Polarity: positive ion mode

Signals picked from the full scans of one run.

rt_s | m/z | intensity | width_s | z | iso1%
24 | 158.967 | 4.3e1 | 11 | - | -
25 | 158.964 | 3.7e1 | 7 | - | -
25 | 146.941 | 5.1e0 | 5 | - | -
28 | 149.954 | 7.7e0 | 3 | - | -
28 | 100.940 | 5.2e0 | 3 | - | -
28 | 139.964 | 1.7e1 | 4 | - | -
29 | 186.963 | 1.6e1 | 8 | - | -
30 | 160.994 | 9.4e0 | 5 | - | -
31 | 143.964 | 2.6e1 | 12 | - | -
32 | 117.942 | 1.7e1 | 22 | - | -
33 | 158.967 | 4.1e1 | 8 | - | -
33 | 220.038 | 5.1e0 | 3 | - | -
33 | 185.990 | 1.7e1 | 6 | - | -
33 | 241.893 | 8.1e0 | 5 | - | -
34 | 114.969 | 8.1e0 | 4 | - | -
35 | 142.967 | 1.7e1 | 16 | - | -
35 | 149.960 | 7.3e0 | 3 | - | -
35 | 156.012 | 5.1e0 | 5 | - | -
36 | 118.943 | 1.3e1 | 3 | - | -
36 | 151.959 | 7.1e0 | 3 | - | -
36 | 139.028 | 4.1e0 | 4 | - | -
37 | 130.971 | 2.0e1 | 7 | - | -
37 | 146.933 | 4.1e0 | 4 | - | -
37 | 201.010 | 1.2e1 | 4 | - | -
38 | 186.957 | 1.5e1 | 5 | - | -
38 | 105.966 | 5.1e0 | 4 | - | -
40 | 143.966 | 1.7e1 | 4 | - | -
40 | 128.960 | 1.7e1 | 5 | - | -
40 | 118.952 | 9.1e0 | 5 | - | -
40 | 139.968 | 1.9e1 | 8 | - | -
42 | 330.861 | 3.8e1 | 3 | - | -
42 | 152.045 | 3.0e1 | 3 | - | -
42 | 900.772 | 2.3e1 | 4 | - | -
43 | 300.910 | 4.5e1 | 4 | - | -
43 | 171.075 | 4.5e1 | 4 | - | -
43 | 497.915 | 3.6e1 | 3 | - | -
43 | 496.918 | 3.6e1 | 3 | - | -
43 | 117.951 | 3.4e1 | 4 | - | -
43 | 475.790 | 3.4e1 | 3 | - | -
43 | 756.840 | 3.1e1 | 3 | - | -
43 | 185.972 | 2.8e1 | 3 | - | -
43 | 124.043 | 2.0e1 | 3 | - | -
43 | 901.786 | 1.6e1 | 3 | - | -
43 | 872.810 | 1.5e1 | 3 | - | -
43 | 125.041 | 1.3e1 | 3 | - | -
43 | 914.787 | 1.2e1 | 2 | - | -
43 | 556.864 | 3.7e1 | 3 | - | -
43 | 446.834 | 3.6e1 | 2 | - | -
43 | 785.821 | 3.4e1 | 2 | - | -
43 | 115.994 | 2.5e1 | 3 | - | -
43 | 105.008 | 2.4e1 | 3 | - | -
43 | 116.988 | 1.7e1 | 5 | - | -
43 | 110.314 | 1.2e1 | 3 | - | -
43 | 139.971 | 1.0e1 | 4 | - | -
44 | 285.903 | 4.0e1 | 3 | - | -
44 | 263.946 | 2.6e1 | 4 | - | -
44 | 704.784 | 2.2e1 | 3 | - | -
44 | 245.873 | 2.2e1 | 3 | - | -
44 | 156.017 | 1.5e1 | 5 | - | -
44 | 331.861 | 1.4e1 | 3 | - | -
52 | 203.057 | 3.9e1 | 4 | - | -
55 | 482.032 | 2.3e1 | 6 | - | -
56 | 708.228 | 4.6e1 | 3 | - | -
56 | 885.262 | 4.5e1 | 2 | - | -
56 | 134.050 | 4.1e1 | 5 | - | -
56 | 189.041 | 2.7e1 | 4 | - | -
56 | 677.183 | 4.4e1 | 2 | - | -
56 | 109.033 | 3.5e1 | 2 | - | -
56 | 1067.326 | 3.4e1 | 2 | - | -
56 | 652.236 | 3.2e1 | 2 | - | -
56 | 115.042 | 3.0e1 | 3 | - | -
57 | 631.156 | 3.8e1 | 3 | - | -
57 | 414.046 | 3.3e1 | 3 | - | -
57 | 323.099 | 2.3e1 | 4 | - | -
57 | 294.014 | 2.2e1 | 3 | - | -
57 | 838.130 | 2.0e1 | 4 | - | -
57 | 776.133 | 3.7e1 | 2 | - | -
57 | 354.112 | 2.3e1 | 3 | - | -
58 | 499.113 | 3.2e1 | 3 | - | -
58 | 861.132 | 2.4e1 | 5 | - | -
59 | 157.014 | 2.4e1 | 4 | - | -
59 | 776.120 | 2.4e1 | 5 | - | -
59 | 369.917 | 1.2e1 | 3 | - | -
60 | 261.049 | 3.1e1 | 5 | - | -
60 | 210.947 | 2.6e1 | 4 | - | -
60 | 332.144 | 2.0e1 | 5 | - | -
60 | 396.041 | 3.5e1 | 3 | - | -
60 | 184.081 | 1.4e1 | 6 | - | -
60 | 462.201 | 1.2e1 | 4 | - | -
60 | 143.033 | 1.2e1 | 3 | - | -
60 | 102.096 | 1.2e1 | 4 | - | -
60 | 291.034 | 1.2e1 | 6 | - | -
60 | 361.946 | 9.4e0 | 2 | - | -
61 | 174.896 | 2.8e1 | 6 | - | -
61 | 229.159 | 2.7e1 | 4 | - | -
61 | 476.161 | 2.4e1 | 3 | - | -
61 | 494.020 | 1.7e1 | 4 | - | -
61 | 874.074 | 1.5e1 | 2 | - | -
61 | 553.081 | 1.4e1 | 4 | - | -
61 | 105.114 | 1.2e1 | 7 | - | -
61 | 130.971 | 6.1e0 | 4 | - | -
62 | 322.975 | 1.4e1 | 4 | - | -
62 | 495.020 | 2.7e1 | 5 | - | -
62 | 127.041 | 2.5e1 | 5 | - | -
63 | 264.031 | 2.2e1 | 3 | - | -
63 | 276.001 | 3.2e1 | 7 | - | -
63 | 531.081 | 1.5e1 | 4 | - | -
64 | 147.077 | 2.3e1 | 4 | - | -
64 | 141.960 | 2.2e1 | 4 | - | -
65 | 247.050 | 4.4e1 | 6 | - | -
66 | 141.964 | 2.6e1 | 3 | - | -
66 | 321.964 | 1.8e1 | 5 | - | -
66 | 113.029 | 1.4e1 | 8 | - | -
66 | 159.948 | 9.0e0 | 7 | - | -
67 | 643.171 | 6.1e0 | 4 | - | -
67 | 324.978 | 1.3e1 | 5 | - | -
67 | 138.057 | 1.0e1 | 5 | - | -
68 | 125.029 | 1.9e1 | 5 | - | -
68 | 102.095 | 1.8e1 | 13 | - | -
68 | 307.085 | 1.6e1 | 7 | - | -
68 | 184.077 | 8.1e0 | 12 | - | -
68 | 133.066 | 7.1e0 | 4 | - | -
68 | 397.043 | 1.3e1 | 4 | - | -
68 | 128.950 | 1.0e1 | 4 | - | -
68 | 259.969 | 9.6e0 | 9 | - | -
68 | 291.026 | 8.3e0 | 4 | - | -
68 | 130.969 | 6.4e0 | 4 | - | -
69 | 227.020 | 2.8e1 | 7 | - | -
69 | 245.006 | 2.2e1 | 3 | - | -
69 | 189.040 | 1.5e1 | 7 | - | -
69 | 301.998 | 5.2e0 | 5 | - | -
70 | 169.019 | 4.4e1 | 8 | - | -
70 | 116.041 | 6.1e0 | 7 | - | -
71 | 363.008 | 3.4e1 | 5 | - | -
71 | 128.957 | 1.2e1 | 11 | - | -
72 | 325.042 | 3.1e1 | 6 | - | -
72 | 155.007 | 1.7e1 | 3 | - | -
72 | 147.083 | 1.5e1 | 5 | - | -
72 | 486.035 | 7.1e0 | 6 | - | -
72 | 117.936 | 6.1e0 | 3 | - | -
72 | 227.016 | 1.4e1 | 4 | - | -
72 | 185.957 | 1.1e1 | 6 | - | -
73 | 247.046 | 2.6e1 | 6 | - | -
73 | 174.085 | 6.1e0 | 4 | - | -
73 | 128.953 | 1.9e1 | 3 | - | -
74 | 130.054 | 2.6e1 | 9 | - | -
74 | 159.956 | 6.1e0 | 2 | - | -
75 | 264.032 | 1.1e1 | 5 | - | -
75 | 406.008 | 6.1e0 | 5 | - | -
76 | 222.941 | 4.1e0 | 4 | - | -
77 | 175.027 | 8.1e0 | 3 | - | -
77 | 131.044 | 8.1e0 | 3 | - | -
77 | 139.045 | 6.1e0 | 4 | - | -
78 | 169.990 | 1.1e1 | 3 | - | -
78 | 101.027 | 1.2e1 | 7 | - | -
79 | 261.064 | 2.8e1 | 3 | - | -
79 | 189.044 | 2.3e1 | 5 | - | -
80 | 113.965 | 2.5e1 | 2 | - | -
80 | 124.040 | 1.6e1 | 3 | - | -
80 | 186.011 | 9.1e0 | 5 | - | -
80 | 338.096 | 7.6e0 | 5 | - | -
80 | 465.992 | 6.1e0 | 4 | - | -
80 | 117.937 | 5.1e0 | 4 | - | -
81 | 128.954 | 1.4e1 | 3 | - | -
82 | 113.969 | 2.5e1 | 7 | - | -
82 | 127.043 | 1.0e1 | 5 | - | -
82 | 130.973 | 2.0e1 | 6 | - | -
83 | 263.023 | 3.2e1 | 3 | - | -
83 | 102.092 | 1.7e1 | 7 | - | -
83 | 303.981 | 9.5e0 | 4 | - | -
85 | 104.057 | 2.3e1 | 7 | - | -
85 | 125.029 | 9.1e0 | 4 | - | -
85 | 392.971 | 6.1e0 | 4 | - | -
85 | 393.990 | 2.4e1 | 3 | - | -
85 | 269.984 | 2.2e1 | 5 | - | -
85 | 123.055 | 1.0e1 | 4 | - | -
86 | 185.956 | 1.5e1 | 6 | - | -
86 | 268.964 | 5.1e0 | 3 | - | -
86 | 104.109 | 2.8e1 | 7 | - | -
87 | 118.950 | 5.1e0 | 5 | - | -
87 | 158.969 | 1.4e1 | 6 | - | -
88 | 189.044 | 1.7e1 | 8 | - | -
88 | 447.969 | 1.1e1 | 4 | - | -
88 | 158.962 | 1.0e1 | 5 | - | -
88 | 145.968 | 7.1e0 | 6 | - | -
89 | 147.032 | 2.2e1 | 3 | - | -
89 | 128.949 | 1.0e1 | 4 | - | -
89 | 264.965 | 8.1e0 | 3 | - | -
89 | 143.038 | 4.2e1 | 7 | - | -
89 | 449.986 | 4.2e1 | 4 | - | -
89 | 453.003 | 2.2e1 | 6 | - | -
90 | 307.088 | 3.6e1 | 10 | - | -
90 | 227.017 | 3.6e1 | 5 | - | -
90 | 125.027 | 3.3e1 | 3 | - | -
90 | 450.982 | 3.2e1 | 5 | - | -
90 | 134.044 | 7.1e0 | 5 | - | -
90 | 127.045 | 7.1e0 | 4 | - | -
91 | 113.028 | 3.6e1 | 4 | - | -
91 | 141.018 | 2.4e1 | 6 | - | -
91 | 143.961 | 1.5e1 | 6 | - | -
91 | 222.068 | 3.4e1 | 5 | - | -
92 | 215.018 | 4.3e1 | 4 | - | -
92 | 175.029 | 2.6e1 | 11 | - | -
92 | 277.044 | 1.9e1 | 5 | - | -
92 | 158.019 | 7.1e0 | 4 | - | -
92 | 449.982 | 3.6e1 | 3 | - | -
93 | 492.896 | 1.2e1 | 5 | - | -
93 | 115.041 | 7.6e0 | 6 | - | -
93 | 263.966 | 4.0e1 | 6 | - | -
93 | 147.033 | 3.8e1 | 4 | - | -
93 | 409.031 | 2.8e1 | 6 | - | -
93 | 303.999 | 8.1e0 | 4 | - | -
94 | 307.091 | 3.5e1 | 5 | - | -
94 | 170.015 | 6.1e0 | 4 | - | -
94 | 230.996 | 4.4e1 | 3 | - | -
94 | 451.986 | 1.6e1 | 4 | - | -
94 | 436.985 | 1.6e1 | 5 | - | -
94 | 589.088 | 7.1e0 | 5 | - | -
95 | 381.088 | 2.3e1 | 5 | - | -
95 | 104.110 | 1.4e1 | 9 | - | -
95 | 201.962 | 4.2e1 | 10 | - | -
96 | 229.161 | 2.4e1 | 7 | - | -
97 | 227.944 | 5.1e0 | 6 | - | -
97 | 115.964 | 5.1e0 | 3 | - | -
97 | 188.092 | 7.3e0 | 4 | - | -
97 | 144.965 | 7.1e0 | 5 | - | -
98 | 113.966 | 3.1e1 | 5 | - | -
98 | 142.971 | 6.1e0 | 5 | - | -
98 | 123.049 | 2.6e1 | 2 | - | -
98 | 130.055 | 2.6e1 | 10 | - | -
98 | 155.008 | 2.5e1 | 4 | - | -
98 | 128.954 | 1.7e1 | 5 | - | -
99 | 185.955 | 1.4e1 | 5 | - | -
99 | 241.886 | 5.1e0 | 3 | - | -
100 | 158.963 | 1.9e1 | 4 | - | -
100 | 153.042 | 1.8e1 | 6 | - | -
100 | 107.073 | 8.1e0 | 2 | - | -
100 | 117.947 | 6.6e0 | 5 | - | -
100 | 260.977 | 6.1e0 | 5 | - | -
100 | 349.090 | 6.1e0 | 4 | - | -
100 | 613.174 | 6.1e0 | 4 | - | -
100 | 128.036 | 5.1e0 | 4 | - | -
101 | 307.090 | 2.1e1 | 5 | - | -
101 | 381.084 | 1.4e1 | 4 | - | -
101 | 228.970 | 1.8e1 | 6 | - | -
101 | 150.074 | 6.2e0 | 3 | - | -
101 | 182.964 | 5.1e0 | 4 | - | -
102 | 130.052 | 3.1e1 | 7 | - | -
102 | 130.973 | 1.3e1 | 4 | - | -
102 | 102.095 | 2.0e1 | 28 | - | -
102 | 346.135 | 1.4e1 | 4 | - | -
102 | 142.960 | 1.1e1 | 4 | - | -
102 | 174.048 | 6.1e0 | 4 | - | -
103 | 348.077 | 1.9e1 | 3 | - | -
103 | 127.045 | 1.2e1 | 4 | - | -
103 | 111.008 | 6.4e0 | 3 | - | -
104 | 143.037 | 9.5e0 | 8 | - | -
105 | 158.962 | 2.9e1 | 7 | - | -
106 | 307.082 | 3.0e1 | 3 | - | -
106 | 139.005 | 1.7e1 | 4 | - | -
106 | 190.075 | 1.2e1 | 4 | - | -
106 | 169.014 | 9.1e0 | 4 | - | -
107 | 121.067 | 3.8e1 | 4 | - | -
107 | 292.144 | 2.1e1 | 5 | - | -
107 | 143.040 | 1.3e1 | 4 | - | -
107 | 152.073 | 1.2e1 | 3 | - | -
107 | 159.972 | 6.1e0 | 5 | - | -
108 | 568.170 | 1.5e1 | 3 | - | -
108 | 201.010 | 6.7e0 | 6 | - | -
108 | 330.067 | 3.8e1 | 4 | - | -
109 | 385.098 | 2.9e1 | 3 | - | -
109 | 333.151 | 2.1e1 | 5 | - | -
109 | 323.600 | 1.9e1 | 3 | - | -
109 | 391.008 | 1.2e1 | 4 | - | -
109 | 229.160 | 4.5e1 | 7 | - | -
110 | 143.968 | 1.5e1 | 3 | - | -
110 | 104.107 | 6.1e0 | 5 | - | -
111 | 113.037 | 4.3e1 | 4 | - | -
111 | 207.048 | 6.1e0 | 3 | - | -
112 | 130.967 | 1.8e1 | 5 | - | -
112 | 667.092 | 2.8e1 | 4 | - | -
112 | 485.128 | 2.4e1 | 3 | - | -
112 | 199.946 | 5.9e0 | 6 | - | -
113 | 119.052 | 3.6e1 | 3 | - | -
113 | 213.983 | 2.9e1 | 5 | - | -
113 | 308.587 | 2.1e1 | 3 | - | -
113 | 298.572 | 3.0e1 | 4 | - | -
113 | 814.255 | 1.2e1 | 2 | - | -
114 | 217.956 | 1.7e1 | 5 | - | -
114 | 152.061 | 1.7e1 | 3 | - | -
114 | 259.047 | 7.1e0 | 6 | - | -
114 | 360.021 | 5.8e0 | 4 | - | -
114 | 113.968 | 4.5e1 | 9 | 1 | 11
114 | 205.043 | 1.9e1 | 4 | - | -
115 | 159.034 | 1.1e1 | 7 | - | -
115 | 169.018 | 3.6e1 | 4 | - | -
116 | 202.958 | 7.1e0 | 2 | - | -
116 | 112.055 | 6.1e0 | 4 | - | -
116 | 158.968 | 3.0e1 | 12 | - | -
116 | 143.972 | 9.1e0 | 4 | - | -
117 | 130.973 | 1.6e1 | 6 | - | -
117 | 307.594 | 1.5e1 | 3 | - | -
117 | 114.975 | 1.0e1 | 4 | - | -
117 | 107.072 | 8.1e0 | 4 | - | -
118 | 121.070 | 1.4e1 | 5 | - | -
118 | 112.960 | 1.1e1 | 3 | - | -
119 | 139.037 | 4.1e0 | 3 | - | -
119 | 237.089 | 1.3e1 | 3 | - | -
120 | 102.091 | 1.9e1 | 13 | - | -
120 | 702.125 | 1.1e1 | 4 | - | -
120 | 130.970 | 2.1e1 | 6 | - | -
120 | 186.956 | 1.4e1 | 4 | - | -
120 | 104.113 | 6.1e0 | 8 | - | -
121 | 649.218 | 1.8e1 | 4 | - | -
121 | 202.967 | 9.0e0 | 4 | - | -
122 | 153.075 | 6.1e0 | 3 | - | -
122 | 370.185 | 1.7e1 | 2 | - | -
123 | 447.207 | 1.7e1 | 3 | - | -
123 | 134.106 | 1.1e1 | 3 | - | -
123 | 288.202 | 1.4e1 | 5 | - | -
125 | 171.120 | 1.2e1 | 3 | - | -
126 | 241.884 | 4.1e0 | 4 | - | -
127 | 149.957 | 7.7e0 | 3 | - | -
127 | 128.954 | 2.9e1 | 7 | - | -
127 | 130.973 | 2.7e1 | 6 | - | -
127 | 143.966 | 1.5e1 | 3 | - | -
128 | 322.092 | 9.0e0 | 5 | - | -
128 | 104.112 | 4.1e0 | 3 | - | -
129 | 115.967 | 1.0e1 | 4 | - | -
129 | 151.048 | 7.2e0 | 4 | - | -
129 | 117.969 | 5.1e0 | 4 | - | -
130 | 102.095 | 1.9e1 | 9 | - | -
130 | 111.987 | 7.1e0 | 4 | - | -
131 | 114.974 | 8.1e0 | 4 | - | -
132 | 110.025 | 6.1e0 | 9 | - | -
133 | 155.009 | 3.3e1 | 11 | - | -
133 | 186.962 | 1.6e1 | 9 | - | -
133 | 111.980 | 6.1e0 | 5 | - | -
134 | 139.967 | 8.1e0 | 3 | - | -
135 | 269.123 | 2.1e1 | 4 | - | -
135 | 142.967 | 9.1e0 | 11 | - | -
136 | 160.081 | 4.5e1 | 4 | - | -
136 | 335.138 | 2.1e1 | 3 | - | -
136 | 151.101 | 1.8e1 | 2 | - | -
136 | 143.964 | 9.1e0 | 6 | - | -
137 | 128.957 | 3.3e1 | 11 | - | -
137 | 182.081 | 6.1e0 | 4 | - | -
138 | 374.189 | 6.1e0 | 3 | - | -
138 | 177.059 | 5.1e0 | 2 | - | -
139 | 155.004 | 3.4e1 | 9 | - | -
139 | 140.051 | 1.4e1 | 2 | - | -
139 | 322.077 | 9.1e0 | 5 | - | -
139 | 117.935 | 5.4e0 | 4 | - | -
139 | 132.111 | 5.1e0 | 5 | - | -
139 | 114.969 | 1.2e1 | 3 | - | -
140 | 111.023 | 1.4e1 | 9 | - | -
140 | 286.147 | 1.1e1 | 4 | - | -
140 | 127.045 | 5.1e0 | 3 | - | -
141 | 307.087 | 1.1e1 | 2 | - | -
141 | 347.107 | 8.1e0 | 3 | - | -
141 | 201.013 | 1.1e1 | 3 | - | -
142 | 130.971 | 2.7e1 | 10 | - | -
142 | 179.053 | 1.3e1 | 3 | - | -
142 | 100.511 | 7.1e0 | 8 | - | -
142 | 117.931 | 5.1e0 | 4 | - | -
143 | 102.094 | 2.5e1 | 8 | - | -
143 | 112.957 | 5.0e0 | 5 | - | -
143 | 271.080 | 2.4e1 | 3 | - | -
143 | 182.982 | 1.7e1 | 6 | - | -
144 | 115.970 | 1.0e1 | 11 | - | -
145 | 201.007 | 1.5e1 | 5 | - | -
146 | 130.974 | 2.6e1 | 5 | - | -
146 | 143.956 | 7.1e0 | 3 | - | -
147 | 139.971 | 1.2e1 | 4 | - | -
147 | 112.963 | 7.1e0 | 8 | - | -
147 | 110.025 | 7.0e0 | 5 | - | -
148 | 185.990 | 1.6e1 | 4 | - | -
149 | 102.093 | 2.7e1 | 4 | - | -
149 | 107.070 | 7.1e0 | 3 | - | -
149 | 112.023 | 6.1e0 | 7 | - | -
150 | 143.964 | 1.3e1 | 4 | - | -
150 | 201.013 | 1.2e1 | 4 | - | -
151 | 130.975 | 2.7e1 | 4 | - | -
151 | 156.985 | 4.8e0 | 3 | - | -
151 | 318.164 | 7.3e0 | 4 | - | -
152 | 128.955 | 3.1e1 | 25 | - | -
152 | 142.966 | 5.3e0 | 5 | - | -
152 | 107.050 | 1.6e1 | 5 | - | -
153 | 114.973 | 9.1e0 | 4 | - | -
153 | 131.970 | 5.1e0 | 3 | - | -
153 | 103.056 | 3.5e1 | 3 | - | -
154 | 159.973 | 6.1e0 | 4 | - | -
154 | 139.028 | 7.1e0 | 2 | - | -
155 | 389.221 | 5.1e0 | 5 | - | -
155 | 375.227 | 5.1e0 | 4 | - | -
156 | 311.136 | 2.0e1 | 3 | - | -
156 | 373.187 | 5.1e0 | 5 | - | -
156 | 102.092 | 1.9e1 | 5 | - | -
156 | 338.103 | 1.6e1 | 3 | - | -
156 | 143.961 | 8.1e0 | 4 | - | -
